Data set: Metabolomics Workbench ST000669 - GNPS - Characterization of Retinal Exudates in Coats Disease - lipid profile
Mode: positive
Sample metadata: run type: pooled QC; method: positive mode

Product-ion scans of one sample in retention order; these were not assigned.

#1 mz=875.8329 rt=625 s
-----
[263.237,7%]
[265.253,4%]
[313.274,4%]
[575.499,68%]
[576.502,92%]
[577.515,62%]
[578.517,87%]
[601.515,67%]
[602.518,100%]
[603.533,9%]
[604.535,20%]
[840.749,6%]
[858.758,34%]
[872.986,5%]
-----

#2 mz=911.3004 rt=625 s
-----
[589.504,1%]
[605.849,1%]
[606.846,18%]
[607.853,21%]
[608.858,20%]
[609.862,14%]
[610.872,11%]
[611.878,9%]
[612.597,1%]
[612.884,6%]
[613.886,2%]
[879.727,2%]
[892.853,1%]
[911.303,100%]
-----

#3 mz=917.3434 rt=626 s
-----
[611.878,10%]
[612.882,97%]
[613.890,64%]
[614.894,6%]
[917.340,100%]
-----

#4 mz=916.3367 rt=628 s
-----
[610.870,5%]
[611.879,56%]
[612.885,51%]
[613.890,19%]
[614.894,2%]
[916.337,100%]
-----

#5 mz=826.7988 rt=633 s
-----
[523.473,4%]
[524.475,10%]
[525.477,9%]
[551.501,26%]
[552.505,84%]
[553.509,100%]
[580.536,7%]
[581.541,8%]
-----

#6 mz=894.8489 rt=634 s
-----
[59.063,1%]
[88.113,22%]
[264.269,2%]
[552.493,2%]
[577.519,2%]
[578.525,1%]
[589.507,3%]
[591.530,2%]
[601.512,1%]
[603.534,1%]
[612.490,1%]
[829.668,1%]
[859.727,2%]
[894.844,100%]
-----

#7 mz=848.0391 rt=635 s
-----
[184.072,21%]
[548.486,19%]
[549.480,24%]
[549.505,39%]
[550.488,29%]
[551.511,65%]
[573.509,25%]
[574.468,52%]
[574.506,25%]
[575.481,40%]
[575.516,100%]
[577.517,52%]
[760.591,34%]
[830.806,42%]
-----

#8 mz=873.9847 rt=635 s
-----
[573.488,12%]
[574.490,7%]
[575.503,94%]
[576.506,20%]
[577.516,72%]
[599.509,9%]
[600.508,14%]
[601.519,100%]
[602.518,5%]
[603.534,8%]
[786.603,14%]
[855.727,10%]
[856.730,8%]
[856.755,6%]
-----

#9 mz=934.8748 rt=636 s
-----
[60.082,1%]
[88.113,3%]
[102.128,32%]
[934.874,100%]
-----

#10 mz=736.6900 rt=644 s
-----
[88.075,4%]
[88.113,100%]
[179.001,6%]
[184.074,6%]
[369.353,11%]
[431.288,6%]
[449.305,7%]
[701.534,5%]
[701.560,10%]
[719.545,8%]
[719.588,4%]
[719.711,4%]
[719.746,6%]
[736.685,90%]
-----

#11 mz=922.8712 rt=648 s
-----
[88.113,18%]
[102.129,1%]
[575.485,1%]
[575.520,1%]
[577.512,13%]
[579.525,2%]
[601.501,1%]
[603.529,8%]
[623.506,1%]
[905.722,1%]
[919.923,2%]
[922.872,100%]
-----

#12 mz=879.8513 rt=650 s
-----
[552.504,2%]
[577.518,49%]
[578.521,92%]
[579.533,47%]
[580.536,87%]
[605.550,46%]
[606.552,100%]
[862.788,3%]
[876.994,2%]
-----

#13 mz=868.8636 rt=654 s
-----
[579.533,27%]
[580.536,91%]
[581.539,100%]
-----

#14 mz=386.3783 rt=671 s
-----
[119.087,4%]
[133.099,2%]
[135.118,11%]
[145.101,5%]
[147.118,18%]
[149.132,5%]
[161.130,10%]
[189.166,9%]
[203.182,3%]
[215.172,7%]
[215.180,9%]
[233.224,4%]
[243.205,10%]
[369.348,100%]
-----

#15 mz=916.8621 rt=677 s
-----
[369.337,20%]
[573.492,20%]
[617.585,73%]
[619.600,100%]
[621.621,20%]
[643.595,65%]
[643.622,25%]
[645.616,23%]
[671.652,21%]
[815.701,20%]
[899.795,21%]
[899.837,28%]
[913.829,21%]
[916.874,81%]
-----

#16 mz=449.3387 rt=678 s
-----
[59.063,100%]
-----

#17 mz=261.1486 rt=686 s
-----
[97.993,8%]
[98.975,100%]
[99.978,23%]
[102.969,7%]
[140.001,28%]
[141.004,18%]
[142.035,13%]
[158.996,40%]
[159.032,40%]
[160.001,21%]
[160.013,12%]
[160.043,9%]
[201.026,15%]
[201.051,13%]
-----

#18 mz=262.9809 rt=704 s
-----
[83.001,8%]
[101.009,21%]
[101.951,11%]
[104.992,59%]
[143.019,18%]
[143.054,25%]
[161.066,17%]
[162.002,7%]
[180.979,10%]
[203.076,16%]
[203.112,12%]
[220.969,7%]
[221.010,4%]
[262.982,100%]
-----

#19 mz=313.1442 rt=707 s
-----
[62.985,6%]
[88.114,4%]
[91.055,72%]
[105.029,8%]
[149.023,100%]
[187.032,7%]
[205.084,21%]
[222.123,6%]
[226.991,12%]
[269.037,10%]
[271.943,7%]
[295.219,6%]
[296.190,8%]
[313.146,33%]
-----

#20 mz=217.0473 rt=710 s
-----
[54.989,5%]
[56.969,3%]
[71.953,3%]
[98.975,90%]
[115.956,5%]
[132.994,7%]
[157.018,15%]
[158.012,100%]
[164.077,3%]
[173.079,6%]
[175.986,10%]
[176.021,4%]
[180.976,4%]
[217.049,6%]
-----

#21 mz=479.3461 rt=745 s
-----
[88.113,100%]
[89.116,23%]
-----

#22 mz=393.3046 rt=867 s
-----
[57.072,3%]
[71.087,5%]
[113.133,3%]
[114.138,2%]
[149.023,100%]
[150.026,94%]
[151.028,55%]
[167.033,13%]
[168.037,14%]
[169.038,10%]
[271.941,3%]
[280.162,6%]
[281.164,9%]
[333.017,3%]
-----

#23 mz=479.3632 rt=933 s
-----
[88.113,100%]
[89.116,24%]
-----

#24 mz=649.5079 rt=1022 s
-----
[88.113,17%]
[258.279,3%]
[259.284,3%]
[552.475,2%]
[562.401,100%]
[649.502,32%]
-----

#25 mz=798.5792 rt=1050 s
-----
[113.132,2%]
[149.023,24%]
[167.033,9%]
[261.146,4%]
[279.158,9%]
[391.284,100%]
[408.313,3%]
[798.589,24%]
-----

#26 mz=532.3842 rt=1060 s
-----
[55.020,3%]
[89.006,2%]
[115.021,4%]
[143.015,35%]
[161.026,3%]
[329.214,36%]
[347.223,3%]
[403.233,2%]
[413.289,3%]
[515.412,100%]
[532.386,23%]
-----

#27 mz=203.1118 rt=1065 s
-----
[82.998,82%]
[101.008,100%]
[101.949,6%]
[111.004,6%]
[119.018,9%]
[125.028,6%]
[143.019,22%]
[143.034,8%]
[143.055,76%]
[161.029,6%]
[161.065,24%]
[167.081,8%]
[185.090,10%]
[203.111,22%]
-----
